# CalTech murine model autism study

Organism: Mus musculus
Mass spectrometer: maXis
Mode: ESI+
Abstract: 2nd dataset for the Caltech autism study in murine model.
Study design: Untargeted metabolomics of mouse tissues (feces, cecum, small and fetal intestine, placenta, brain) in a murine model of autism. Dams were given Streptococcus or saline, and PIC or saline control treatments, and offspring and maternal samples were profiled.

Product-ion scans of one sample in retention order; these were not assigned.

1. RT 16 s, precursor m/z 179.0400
strong (>30%): 119.0481 132.9957 143.0213 160.0890 162.0746 179.0419
medium (5-30%): 84.0824 86.0999 99.0298 108.0792 117.0575 130.0877 132.0229 133.0339 144.0662 151.0056 160.9782 161.0319 163.0141 175.1216

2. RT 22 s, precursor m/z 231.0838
strong (>30%): 231.0837
medium (5-30%): 86.0966 100.0745 118.9851 158.0351 168.9917 196.0549 203.0377 213.1252
weak (<5%): 126.0210 138.0538 139.9923 142.0339 150.0278 157.0052 157.1376 161.0130 166.1071 169.0466 171.0746 176.0324 177.0524 179.0390 183.1544 184.0590 184.1063 186.0620 189.1182 190.9592 195.0220 206.9778 208.9754 212.0562 212.1044 214.1124 215.0964

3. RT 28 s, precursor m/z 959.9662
strong (>30%): 957.9906 959.9658
medium (5-30%): 205.1145 214.0460 266.0791 322.0724 345.0388 391.0643 429.9532 455.9634 473.0575 525.1374 612.9608 656.4404 676.9257 680.0787 688.1747 691.8397 694.5364 699.2646 702.1235 715.9414 727.8106 729.5894 756.6558 825.9700 957.9311 958.0862
weak (<5%): 271.0735 311.9568 411.9418 571.9805 645.6160 689.1957 742.4814 825.2311

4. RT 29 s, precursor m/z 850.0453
strong (>30%): 808.0005 850.0493
medium (5-30%): 411.9382 563.9903 675.9780 695.9916 807.9278 808.9988
weak (<5%): 114.0687 151.9457 159.0261 168.0643 175.9891 187.9436 227.9259 239.0905 241.9414 245.9353 250.0379 251.9330 267.0437 299.9332 352.9681 359.9512 367.1284 380.4630 391.9378 421.9628 470.9833 523.9482 543.9702 548.1652 563.9280 652.5958 694.9236 695.8892

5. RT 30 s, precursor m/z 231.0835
strong (>30%): 231.0840
medium (5-30%): 86.0970 100.0722 101.0190 103.0542 113.0349 118.0873 142.0236 144.9559 144.9778 150.0576 150.9704 151.0949 152.0677 157.1289 160.9754 162.9642 171.0764 179.0340 186.1261 189.0037

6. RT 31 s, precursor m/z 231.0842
strong (>30%): 231.0826
medium (5-30%): 100.9433 124.0746 130.0866 139.1107 140.0040 142.0671 142.9512 143.0425 150.9776 158.0148 158.9923 171.0748 188.9713 190.9643 207.0139 209.9906 213.0274 214.1191 215.1873
weak (<5%): 113.9658 116.9966 203.9732 204.0745 214.2561

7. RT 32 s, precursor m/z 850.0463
strong (>30%): 807.9976 850.0441
medium (5-30%): 391.9408 563.9615 635.9699 675.9752 809.0051 809.9922
weak (<5%): 173.9935 183.9510 184.0928 211.0665 231.0804 245.9384 258.0341 260.9868 275.9615 299.9279 337.9547 431.9451 440.0318 453.5232 480.0025 518.9927 520.6439 523.0270 543.9488 566.9349 606.6284 644.0080 655.9740 676.9854 697.5032 717.6399 807.7189 808.2352

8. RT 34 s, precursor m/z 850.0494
strong (>30%): 807.9998
medium (5-30%): 563.9617 808.9985 850.0455
weak (<5%): 164.9517 206.9384 207.9178 215.9709 231.0829 234.9622 236.9620 246.9741 248.0513 255.0639 260.1956 266.9105 299.0032 322.9246 323.0073 329.9713 338.9260 357.9601 397.0976 431.9447 472.9522 521.9520 523.9471 543.9628 546.9562 557.0898 566.9483 652.9398 655.9693 675.9660 735.1713 807.8900

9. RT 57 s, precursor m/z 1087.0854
strong (>30%): 922.0071
medium (5-30%): 166.0871 212.0918 826.5980 876.9434 922.9899 924.0019
weak (<5%): 120.0824 171.0605 210.0441 244.9221 247.9276 266.9271 268.0953 295.9557 393.0503 418.9550 449.1234 493.9953 507.1619 515.9351 565.9949 567.4688 607.8262 607.9474 629.0311 677.9825 789.9952 790.9852 796.9950 892.9659 921.8582 922.9380 923.0394 965.9675 1037.5171

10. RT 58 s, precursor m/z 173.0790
strong (>30%): 84.9616 132.9601 150.9695 155.9699 173.0792
medium (5-30%): 86.0986 111.9856 121.0068 129.9967 130.9917 135.0152 142.9550 143.9855 144.0794 149.9386 150.9377 153.9803 155.0029 156.0660 168.9797

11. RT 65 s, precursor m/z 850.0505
strong (>30%): 807.9995 850.0480
medium (5-30%): 248.9184 543.9609 563.9868 655.9603 675.9921 760.0118 808.9962
weak (<5%): 142.9368 173.9889 193.9777 212.9129 229.9100 233.1491 247.9094 266.9283 299.9266 305.9781 319.9376 357.9478 388.9919 479.1446 484.8644 522.0068 537.8566 583.9791 673.0431 693.9756 695.9896 790.0064 806.9368 807.9025 808.4963 810.0082 821.4649

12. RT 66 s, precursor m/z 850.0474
strong (>30%): 807.9982
medium (5-30%): 808.9981 850.0482
weak (<5%): 129.9892 175.9868 185.9495 232.9155 256.9760 267.0093 299.9263 319.9177 319.9525 340.9500 355.0173 360.9279 385.9030 408.9884 432.9259 446.0939 563.9619 583.9850 675.9785 693.9760 695.9712 702.9030 807.9086 808.1368 813.3029

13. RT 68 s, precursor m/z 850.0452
strong (>30%): 808.0030 850.0529
medium (5-30%): 675.9715 808.9538 809.0086
weak (<5%): 144.0636 185.9514 232.9490 234.0555 234.9636 245.9368 257.9357 260.0368 309.9673 319.9264 321.1311 346.8619 390.1954 395.8837 431.9442 439.1190 451.9579 473.9513 499.2836 543.9677 579.1324 605.3903 607.9614 617.4682 655.9755 755.7068 807.8758 807.9202 809.9892 810.9852 812.8722

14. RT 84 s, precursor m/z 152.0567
strong (>30%): 90.9504 130.0872 132.9595 148.9979 149.0113

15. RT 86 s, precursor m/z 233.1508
strong (>30%): 233.1481
medium (5-30%): 98.9760 119.0922 129.1009 132.1046 132.9558 143.9961 144.9681 146.9961 150.9426 150.9719 164.0311 172.1099 187.1442 188.1218 188.1509 190.9878 191.9642 192.9755 193.0028 193.0374 204.9498 204.9763 207.9934 208.0244 208.9563 208.9940 209.0473 209.9844 210.9913 214.0997 216.9776 217.0706 217.1491

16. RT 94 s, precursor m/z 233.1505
strong (>30%): 233.1490
medium (5-30%): 86.0972 87.0445 112.0881 116.0715 118.0875 119.0460 125.0744 126.1300 132.1031 137.0574 139.0900 144.1045 147.0333 149.9356 162.9700 164.0880 169.1338 192.9753 199.0253 203.0854 203.1307 214.1273 215.1377 216.1001 217.0797
weak (<5%): 149.1291 167.0811 187.1372

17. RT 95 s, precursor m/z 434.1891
strong (>30%): 87.0634 113.9639 126.0514 141.0694 150.0541 155.0805 163.0885 168.1125 169.1015 175.0823 191.0663 202.8921 205.0339 218.0921 228.0965 233.1137 238.0871 270.1435 281.1258 283.0113 306.1351 317.1303 318.1395 343.1375 363.0859 374.1770 374.9907 392.1772 393.1809 399.2162 415.1676 416.1712 417.1592 418.1771 432.2039 432.2408

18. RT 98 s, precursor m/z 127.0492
strong (>30%): 127.0493
medium (5-30%): 82.0258 102.9657 110.0251

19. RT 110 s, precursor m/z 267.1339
strong (>30%): 166.0835 267.1304
medium (5-30%): 84.0814 86.0955 107.0512 111.9676 115.0894 116.0694 119.0727 120.0734 122.0694 130.0679 134.0944 137.0635 140.0357 150.0619 163.0212 189.0590 195.0731 201.9802 202.0767 203.0741 205.1747 220.0784 220.1337 221.1244 222.0926 228.0370 231.1210 233.0027 235.9944 244.0235 245.0414 246.0447 249.1277 257.1721

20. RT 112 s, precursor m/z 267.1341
strong (>30%): 120.0794 166.0841 267.1337
medium (5-30%): 84.0459 84.0819 137.0615 156.0645 169.0990 170.0775 175.1218 175.9300 188.0709 189.0551 192.0695 202.0844 203.1128 205.0691 207.0312 208.1740 212.0800 223.0471 224.0681 225.1580 226.9414 227.0762 236.1267 238.0944 241.1361 244.0251 246.0883 249.0877 250.1313 251.1428 254.9988 257.0859

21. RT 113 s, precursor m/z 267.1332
strong (>30%): 267.1332
medium (5-30%): 84.0456 87.0940 96.0445 102.0516 112.0758 119.0825 120.0824 124.0399 131.9719 136.0748 137.0596 140.0824 143.0722 149.9883 152.0031 156.0784 158.0066 165.0589 166.0851 179.0653 184.0731 192.1038 192.1337 195.2168 198.0895 202.0889 208.1404 211.1434 216.0751 237.0928 239.0249 248.0792 249.1235 250.1480 251.1441

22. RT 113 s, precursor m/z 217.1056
strong (>30%): 217.1063
medium (5-30%): 86.0969 100.0797 106.0483 110.0269 115.0880 130.0586 130.0977 136.9288 151.9377 153.0927 155.9761 158.0747 165.0969 170.1253 171.1249 173.9825 174.9785 175.1191 176.9346 177.0065 183.0615 185.0123 188.0730 191.0638 191.9643 192.9867 193.9726 197.1288 199.0324 199.0726 200.1257 207.1139

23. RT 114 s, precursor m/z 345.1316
strong (>30%): 345.1302
medium (5-30%): 86.0976 136.0743 229.1149 231.1676 259.1206 284.1140 285.1352 302.1270 327.1162 343.1881
weak (<5%): 116.0703 128.0674 129.1034 132.0455 134.0584 150.0572 156.1040 170.0674 174.0827 183.1129 201.1220 203.0740 207.0876 231.0816 232.1044 257.1067 274.1351 277.1492 298.1264 301.1368 318.8300 326.1606 328.1223 328.1802 343.0960

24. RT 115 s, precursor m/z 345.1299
strong (>30%): 345.1301
medium (5-30%): 130.0644 132.0458 155.0807 231.1688 259.1160 284.1137 284.1351 285.1400 302.1215 327.1145 343.1869
weak (<5%): 84.0439 86.0957 101.0627 128.0435 136.0730 138.0571 150.0556 151.0677 158.0835 171.0632 182.1323 188.1159 198.0928 203.1079 211.0971 229.1569 231.0798 242.0925 246.1110 257.0999 279.1859 326.1572 327.2038 343.1241

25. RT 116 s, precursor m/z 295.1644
strong (>30%): 86.0967 166.0881 295.1613
medium (5-30%): 87.0983 106.0487 119.0498 120.0793 121.0901 127.0400 129.0665 136.0590 138.0385 147.1116 149.0611 152.1161 165.0571 175.1239 177.0962 182.0784 183.0944 192.9787 206.0525 208.0578 210.9621 211.0077 217.1100 221.1265 228.1347 231.1089 247.1162 253.0395 254.9955 271.1574 277.1166 285.1544 293.1489

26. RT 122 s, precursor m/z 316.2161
strong (>30%): 86.0962 114.0630 116.0722 123.1161 171.1519 176.0919 180.0977 182.0977 188.0678 199.1412 199.1802 201.0689 203.1351 216.1236 217.1319 227.1777 307.6725 314.1676
medium (5-30%): 102.0920 147.1096 173.1267 185.0824 186.1201 209.0952 212.0852 215.1416 219.0420 229.0323 231.0717 275.1958 277.1396 280.0848 285.1299 299.1742 308.1767 314.1257

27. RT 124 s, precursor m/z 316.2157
strong (>30%): 173.1329 216.1208 298.6734 307.6805
medium (5-30%): 86.0976 116.0711 120.0828 127.0376 129.1005 144.0571 149.0034 159.0658 170.0558 171.1481 176.0853 184.0616 199.1414 199.1822 201.0771 201.1215 203.1370 210.1435 219.1350 227.1763 236.1588 255.0773 272.0862 277.1326 286.9992 290.1736 298.1434 299.1081 299.1730 308.1815 311.0492 314.1086

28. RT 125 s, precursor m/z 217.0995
strong (>30%): 144.0805 217.1016
medium (5-30%): 145.0850
weak (<5%): 84.9601 86.0829 98.9732 110.0702 115.0556 118.0621 128.0555 142.9522 143.0642 143.1160 144.0351 146.0575 148.0771 149.0249 155.0572 157.0997 159.1156 162.0844 168.9781 170.0242 171.0925 173.0977 173.9821 188.0731 194.1300 198.1077 198.1467 200.1389

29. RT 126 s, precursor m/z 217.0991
strong (>30%): 144.0800 217.1019
medium (5-30%): 86.0979 98.9761 115.0523 127.0731 130.0659 142.9574 145.0840 148.0766 155.0619 155.1093 155.9752 162.0563 166.0606 181.0867 182.1245 189.0531
weak (<5%): 130.0833 131.9674 132.0775 145.0553 148.9732 157.0885

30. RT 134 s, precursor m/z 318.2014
strong (>30%): 102.0932 159.1110 201.1246 316.2098
medium (5-30%): 79.0536 86.0937 104.0511 110.0726 116.0649 123.0433 127.0848 130.0763 131.0845 132.1051 143.1138 156.0777 173.1260 187.1080 187.1551 191.0722 211.0448 213.1598 219.1324 221.0265 234.0837 235.0345 241.0395 255.1804 264.1954 266.0911 273.1927 285.1423 299.1291 301.1289 301.1815 301.6704

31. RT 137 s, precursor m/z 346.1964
strong (>30%): 86.0983 148.0915 187.1050 201.1226 203.1221 213.1182 215.1001 229.1191 250.1132 344.1950
medium (5-30%): 114.1059 131.0730 135.0815 142.0835 143.1213 145.0651 156.1040 167.0739 169.0972 171.0922 172.1084 183.1003 193.1025 202.0473 202.1230 218.0978 222.1229 223.1568 242.0825 247.1147 267.0755 300.1137 306.0500 331.1347 335.1692 336.1425

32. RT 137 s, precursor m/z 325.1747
strong (>30%): 325.1736
medium (5-30%): 86.0974 163.0879 164.1089 181.0685 181.0957 225.1195 227.0909 229.1521 242.1085 251.1029 252.0216 281.1297 314.8336 317.8183 323.1578
weak (<5%): 88.1048 118.0851 137.0532 166.0843 167.0648 183.1109 184.1514 193.1348 195.0771 210.0930 218.1095 227.1194 231.1024 245.0433 264.0780 265.8250 282.1513 289.7795 301.0335 306.0870

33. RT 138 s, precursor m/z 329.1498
strong (>30%): 136.0763 213.1607 329.1502
medium (5-30%): 81.0727 86.0979 101.9462 104.0731 110.0695 120.0804 129.1375 137.0837 138.0924 156.0972 181.0627 183.1513 185.1648 186.1636 190.0619 194.0269 202.0202 211.1427 214.0041 215.1416 223.1258 229.1534 233.1579 249.1079 250.1633 268.1380 270.1068 285.1041 292.1311 297.1327 306.1746 309.0864 327.1434

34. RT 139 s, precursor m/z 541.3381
strong (>30%): 541.3380
medium (5-30%): 191.0721 377.2500
weak (<5%): 129.1371 147.0428 148.0516 148.0787 151.0739 155.1189 163.0732 178.0869 185.1351 188.0720 192.0722 203.0964 206.1186 223.0529 225.1240 248.1276 263.1408 303.1670 319.2044 324.1339 357.1731 362.2462 378.2587 393.2884 441.1582 458.2631 467.2493 516.5019 534.7072 538.1954 539.1033 539.2401 539.3382

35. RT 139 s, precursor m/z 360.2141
strong (>30%): 86.0981 116.0693 201.1224 243.1328 358.1956 360.2177
medium (5-30%): 98.0584 102.0565 118.0879 120.0807 163.0792 175.1069 183.1103 185.1310 187.1067 189.0874 203.1374 213.1583 215.1361 217.0432 217.0983 229.1169 237.1309 242.1030 245.1419 247.1438 261.1491 263.1378 286.1579 295.1633 297.0776 297.1495 313.1275 323.1804 326.0299 336.1713

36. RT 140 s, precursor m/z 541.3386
strong (>30%): 541.3390
medium (5-30%): 151.0759 155.1194 191.0701 248.1280 303.1662 362.2428 377.2579 507.5003
weak (<5%): 102.0552 129.1008 129.1467 163.0772 192.0782 206.1175 213.1017 215.1345 223.0744 243.0752 245.0984 301.1659 337.1593 347.1392 351.2668 360.2290 378.2597 458.2673 459.2666 467.2482 498.4812 516.1385 516.5190 524.3215 538.2178 539.2281 539.6953

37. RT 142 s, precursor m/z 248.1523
strong (>30%): 225.0898 248.1527
medium (5-30%): 112.1150 129.1396 155.1188 226.0955 229.2016
weak (<5%): 91.0532 100.0753 109.1054 111.1026 115.1199 120.0574 121.0279 123.0440 131.0447 135.0432 154.9568 162.1056 163.0378 182.0743 183.0746 195.0985 197.1226 199.0690 211.0704 211.1100 212.0422 215.1278 224.0737 227.0878 227.1523 230.2043 231.0710 237.1386 240.1394

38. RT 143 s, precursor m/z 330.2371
strong (>30%): 86.0957 185.1654 213.1576 217.1599 231.1756
medium (5-30%): 118.0875 121.0827 123.0423 129.1044 130.8502 136.0747 137.0607 146.0544 156.0822 158.0975 170.0857 176.0933 182.0904 198.0555 201.0299 203.0838 208.0708 214.1686 215.1469 216.1449 229.0412 251.1525 271.1566 277.1395 285.1241 308.1446 312.1543 314.1140 326.0534 328.1472 328.6640

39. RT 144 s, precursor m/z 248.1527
strong (>30%): 225.0918 229.2003 248.1534
medium (5-30%): 129.1350 147.0473 155.1205 195.0773 203.2218 220.0268 226.0617 226.0970 227.1441 230.2073 237.1082 240.1393
weak (<5%): 95.0495 113.0684 115.1070 147.0728 156.1217 160.1045 161.0821 163.0367 164.1768 165.0727 179.0848 184.0145 196.0818 204.9998 206.1431 207.0769 211.0659 226.1572 227.0956 230.1351 240.1112

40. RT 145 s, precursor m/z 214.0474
strong (>30%): 214.0488
medium (5-30%): 123.0799 131.0007 132.9034 132.9571 171.9974 173.0141 197.0497 209.9850
weak (<5%): 89.0581 131.0471 133.9299 142.9545 149.9379 171.0912 182.0389 187.1484 191.9685 196.0931
